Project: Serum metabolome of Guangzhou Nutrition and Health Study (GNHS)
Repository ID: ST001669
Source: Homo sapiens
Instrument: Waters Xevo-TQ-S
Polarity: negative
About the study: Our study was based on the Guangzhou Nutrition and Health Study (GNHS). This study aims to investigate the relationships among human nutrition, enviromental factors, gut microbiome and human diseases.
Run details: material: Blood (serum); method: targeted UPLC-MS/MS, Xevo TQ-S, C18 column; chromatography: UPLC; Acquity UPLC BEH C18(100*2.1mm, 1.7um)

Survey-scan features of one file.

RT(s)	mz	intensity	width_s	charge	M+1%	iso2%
213	238.000	1.4e6	5	-	-	-
223	193.698	7.9e3	3	-	-	-
230	328.000	1.2e3	3	-	-	-
